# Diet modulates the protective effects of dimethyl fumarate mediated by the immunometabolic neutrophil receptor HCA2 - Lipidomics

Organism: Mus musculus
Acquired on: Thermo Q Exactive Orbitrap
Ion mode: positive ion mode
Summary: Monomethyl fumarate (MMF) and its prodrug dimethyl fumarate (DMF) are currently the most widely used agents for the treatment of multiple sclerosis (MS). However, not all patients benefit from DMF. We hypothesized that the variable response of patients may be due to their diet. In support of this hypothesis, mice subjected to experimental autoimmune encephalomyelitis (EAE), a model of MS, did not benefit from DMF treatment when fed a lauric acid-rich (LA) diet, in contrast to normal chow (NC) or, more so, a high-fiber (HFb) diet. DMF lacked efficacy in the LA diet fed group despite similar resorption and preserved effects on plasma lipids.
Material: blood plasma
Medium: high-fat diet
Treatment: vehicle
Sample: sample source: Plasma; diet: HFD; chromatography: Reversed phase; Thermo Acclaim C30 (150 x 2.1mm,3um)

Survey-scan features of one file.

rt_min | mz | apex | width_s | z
6.09 | 1001.994 | 2.9e5 | 38 | 3
6.09 | 1247.740 | 2.4e5 | 9 | 1
6.09 | 789.526 | 1.9e5 | 41 | 2
6.09 | 1031.344 | 1.8e5 | 51 | 3
6.09 | 575.468 | 1.5e5 | 12 | 1
6.12 | 987.319 | 2.8e5 | 56 | -
6.12 | 464.432 | 1.8e5 | 9 | -
6.12 | 767.262 | 1.6e5 | 43 | 2
6.15 | 780.556 | 8.0e5 | 13 | 1
6.15 | 475.298 | 2.6e5 | 9 | 1
6.15 | 778.268 | 2.0e5 | 41 | 1
6.15 | 1003.336 | 1.9e5 | 31 | -
6.19 | 702.509 | 1.2e6 | 12 | 1
6.19 | 1016.671 | 2.4e5 | 40 | 3
6.19 | 1002.999 | 2.3e5 | 31 | 1
6.19 | 468.384 | 1.6e5 | 9 | 1
6.21 | 987.654 | 4.5e5 | 44 | 1
6.21 | 1018.349 | 1.8e5 | 23 | 1
6.21 | 974.322 | 1.7e5 | 27 | -
6.21 | 724.491 | 1.7e5 | 13 | 1
6.24 | 661.529 | 6.2e5 | 12 | 1
6.24 | 987.989 | 3.9e5 | 38 | 1
6.24 | 972.644 | 3.4e5 | 51 | 3
6.24 | 776.580 | 3.2e5 | 17 | 1
6.24 | 957.969 | 2.5e5 | 58 | 3
6.24 | 988.324 | 2.4e5 | 37 | 3
6.26 | 958.974 | 2.2e5 | 42 | 1
6.26 | 683.511 | 2.0e5 | 11 | 1
6.29 | 774.566 | 7.6e5 | 25 | 1
6.29 | 806.572 | 2.6e5 | 18 | 1
6.29 | 973.985 | 1.8e5 | 34 | 1
6.29 | 699.545 | 1.7e5 | 27 | 1
6.31 | 943.293 | 2.5e5 | 54 | 3
6.31 | 753.528 | 2.0e5 | 26 | -
6.31 | 750.509 | 1.9e5 | 34 | -
6.31 | 974.659 | 1.6e5 | 22 | -
6.34 | 428.389 | 4.6e5 | 9 | 1
6.34 | 725.561 | 3.1e5 | 17 | 1
6.34 | 446.400 | 3.0e5 | 9 | 1
6.34 | 959.310 | 2.0e5 | 27 | 1
6.39 | 1138.759 | 6.4e5 | 9 | 1
6.39 | 1143.713 | 3.9e5 | 11 | 1
6.39 | 943.963 | 3.2e5 | 34 | 1
6.41 | 1159.688 | 5.0e5 | 9 | 1
6.41 | 686.184 | 3.4e5 | 9 | 1
6.41 | 1358.783 | 2.7e5 | 9 | 1
6.41 | 944.298 | 1.9e5 | 34 | 3
6.44 | 691.540 | 7.1e5 | 10 | 1
6.44 | 928.618 | 2.6e5 | 51 | 3
6.44 | 713.522 | 1.9e5 | 10 | 1
6.44 | 959.647 | 1.9e5 | 25 | 1
6.46 | 913.943 | 2.3e5 | 49 | 3
6.46 | 899.267 | 1.7e5 | 53 | 3
6.49 | 800.524 | 3.8e5 | 15 | 1
6.49 | 626.217 | 2.2e5 | 10 | 1
6.49 | 687.545 | 2.2e5 | 20 | 1
6.49 | 856.514 | 1.6e5 | 10 | 1
6.52 | 576.467 | 3.6e5 | 10 | 1
6.52 | 620.431 | 2.3e5 | 10 | 1
6.52 | 620.466 | 1.6e5 | 13 | 1
6.56 | 885.260 | 1.6e5 | 44 | -
6.60 | 592.471 | 7.4e5 | 14 | 1
6.60 | 562.568 | 4.3e5 | 9 | 1
6.60 | 899.936 | 1.9e5 | 41 | 1
6.63 | 594.450 | 2.1e6 | 13 | 1
6.63 | 828.555 | 1.6e6 | 13 | 1
6.63 | 447.345 | 8.0e5 | 25 | 1
6.63 | 616.432 | 4.5e5 | 12 | 1
6.63 | 884.591 | 1.5e5 | 49 | 3
6.65 | 717.555 | 2.1e6 | 10 | 1
6.65 | 739.537 | 5.9e5 | 10 | 1
6.65 | 567.439 | 2.8e5 | 13 | 1
6.65 | 850.538 | 2.4e5 | 15 | -
6.70 | 566.455 | 1.0e6 | 15 | 1
6.70 | 620.492 | 1.7e5 | 9 | -
6.70 | 824.522 | 1.5e5 | 15 | 1
6.73 | 469.329 | 9.0e5 | 10 | 1
6.73 | 1261.764 | 2.6e5 | 10 | 1
6.73 | 588.437 | 1.8e5 | 13 | 1
6.73 | 1283.746 | 1.6e5 | 10 | 1
6.76 | 878.571 | 4.5e5 | 12 | 1
6.78 | 728.523 | 1.0e6 | 15 | 1
6.80 | 832.513 | 4.5e5 | 10 | 1
6.88 | 824.579 | 8.2e5 | 39 | -
6.88 | 802.594 | 4.9e5 | 29 | -
6.88 | 817.642 | 4.5e5 | 11 | 1
6.88 | 900.559 | 3.3e5 | 14 | 1
6.88 | 806.887 | 2.2e5 | 13 | -
6.90 | 697.525 | 6.4e6 | 13 | 1
6.90 | 772.548 | 2.4e6 | 16 | 1
6.90 | 469.365 | 1.2e6 | 12 | 1
6.90 | 765.513 | 7.9e5 | 12 | 1
6.90 | 794.530 | 6.1e5 | 18 | 1
6.90 | 512.467 | 5.2e5 | 14 | 1
6.90 | 915.741 | 3.8e5 | 8 | 1
6.90 | 901.489 | 2.6e5 | 12 | -
6.90 | 791.875 | 1.8e5 | 14 | 1
6.90 | 755.485 | 1.6e5 | 16 | 1
6.94 | 638.451 | 2.7e5 | 13 | 1
6.94 | 713.499 | 1.8e5 | 10 | -
6.94 | 969.476 | 1.6e5 | 14 | 1
6.97 | 1474.840 | 3.1e5 | 11 | 1
6.97 | 430.378 | 2.9e5 | 13 | -
6.97 | 980.174 | 1.6e5 | 14 | 2
6.99 | 800.519 | 2.0e6 | 18 | 1
6.99 | 868.507 | 3.6e5 | 24 | 1
6.99 | 810.527 | 2.7e5 | 9 | 1
6.99 | 788.546 | 2.2e5 | 11 | -
6.99 | 792.210 | 2.2e5 | 16 | -
6.99 | 1491.866 | 2.1e5 | 11 | 1
6.99 | 1496.819 | 2.0e5 | 14 | 1
6.99 | 783.592 | 1.6e5 | 8 | -
6.99 | 1535.874 | 1.6e5 | 11 | 1
7.02 | 1210.811 | 4.3e6 | 10 | 1
7.02 | 1215.766 | 3.2e6 | 10 | 1
7.02 | 1231.739 | 1.6e6 | 10 | 1
7.02 | 1252.835 | 3.7e5 | 7 | 1
7.02 | 516.425 | 3.4e5 | 7 | -
7.02 | 777.200 | 2.8e5 | 14 | 1
7.02 | 1226.807 | 2.7e5 | 12 | 1
7.02 | 784.585 | 2.3e5 | 40 | -
7.02 | 1208.795 | 1.7e5 | 7 | -
7.06 | 1394.774 | 5.6e6 | 11 | 1
7.06 | 1389.819 | 3.7e6 | 11 | 1
7.06 | 678.505 | 3.0e6 | 12 | 1
7.06 | 608.464 | 2.7e6 | 12 | 1
7.06 | 599.502 | 1.5e6 | 11 | 1
7.06 | 1416.756 | 1.3e6 | 11 | 1
7.06 | 521.380 | 9.1e5 | 10 | 1
7.06 | 630.446 | 8.1e5 | 12 | 1
7.06 | 719.873 | 7.0e5 | 8 | 2
7.06 | 700.488 | 6.2e5 | 14 | -
7.06 | 1484.744 | 5.8e5 | 11 | 1
7.06 | 792.553 | 5.4e5 | 12 | -
7.06 | 881.514 | 4.6e5 | 11 | 1
7.06 | 777.869 | 2.4e5 | 22 | -
7.06 | 903.495 | 2.3e5 | 11 | -
7.06 | 1012.524 | 2.1e5 | 15 | -
7.08 | 876.550 | 1.0e7 | 13 | 1
7.08 | 705.552 | 4.1e6 | 11 | 1
7.08 | 944.537 | 1.2e6 | 13 | 1
7.08 | 727.534 | 1.1e6 | 11 | -
7.08 | 822.562 | 5.1e5 | 29 | 1
7.08 | 748.547 | 4.6e5 | 14 | -
7.08 | 892.524 | 4.3e5 | 13 | 1
7.08 | 762.528 | 2.9e5 | 12 | 3
7.08 | 1354.780 | 2.8e5 | 11 | 1
7.08 | 958.158 | 2.4e5 | 14 | -
7.08 | 863.600 | 2.0e5 | 17 | -
7.08 | 846.562 | 1.9e5 | 47 | -
7.08 | 913.623 | 1.9e5 | 15 | 2
7.13 | 826.534 | 8.5e6 | 17 | 1
7.13 | 798.563 | 2.4e6 | 18 | 1
7.13 | 791.527 | 2.3e6 | 15 | 1
7.13 | 874.555 | 1.9e6 | 13 | 1
7.13 | 494.565 | 1.3e6 | 13 | 1
7.13 | 829.555 | 1.0e6 | 19 | -
7.13 | 739.513 | 9.7e5 | 13 | 1
7.13 | 896.535 | 8.8e5 | 13 | 1
7.13 | 664.467 | 8.2e5 | 13 | 1
7.13 | 820.545 | 6.8e5 | 15 | 1
7.13 | 1424.092 | 6.4e5 | 7 | 1
7.13 | 683.547 | 4.6e5 | 11 | -
7.13 | 684.551 | 3.7e5 | 10 | -
7.13 | 808.516 | 3.7e5 | 17 | 1
7.13 | 842.509 | 3.6e5 | 15 | 1
7.13 | 850.533 | 3.5e5 | 17 | 1
7.13 | 1577.100 | 3.3e5 | 8 | -
7.13 | 1070.148 | 3.2e5 | 8 | -
7.13 | 1528.089 | 2.9e5 | 13 | -
7.13 | 743.569 | 2.9e5 | 15 | 1
7.13 | 962.509 | 2.1e5 | 20 | -
7.13 | 785.509 | 1.8e5 | 10 | -
7.13 | 849.580 | 1.7e5 | 17 | -
7.17 | 894.522 | 1.1e6 | 21 | 1
7.17 | 859.515 | 5.9e5 | 15 | 1
7.17 | 927.502 | 5.2e5 | 15 | 1
7.17 | 781.497 | 4.4e5 | 11 | 1
7.17 | 719.568 | 4.3e5 | 15 | -
7.17 | 995.489 | 3.5e5 | 26 | -
7.17 | 747.849 | 3.3e5 | 17 | 3
7.17 | 701.609 | 3.2e5 | 11 | -
7.17 | 1503.086 | 3.1e5 | 10 | -
7.17 | 1505.095 | 2.5e5 | 17 | -
7.17 | 884.493 | 2.2e5 | 17 | 1
7.17 | 1063.478 | 2.1e5 | 13 | 1
7.17 | 849.486 | 1.7e5 | 17 | 1
7.17 | 1030.497 | 1.6e5 | 11 | -
7.17 | 985.458 | 1.6e5 | 8 | -
7.20 | 704.521 | 3.3e6 | 19 | 1
7.20 | 634.479 | 7.4e5 | 21 | 1
7.20 | 1430.835 | 7.4e5 | 11 | 1
7.20 | 726.503 | 6.2e5 | 22 | 1
7.20 | 1169.712 | 6.1e5 | 11 | 1
7.20 | 1452.814 | 4.0e5 | 8 | 1
7.20 | 366.372 | 3.5e5 | 8 | -
7.20 | 647.503 | 3.3e5 | 11 | 1
7.20 | 733.509 | 2.9e5 | 28 | -
7.20 | 1191.698 | 2.5e5 | 8 | -
7.20 | 597.486 | 2.3e5 | 19 | -
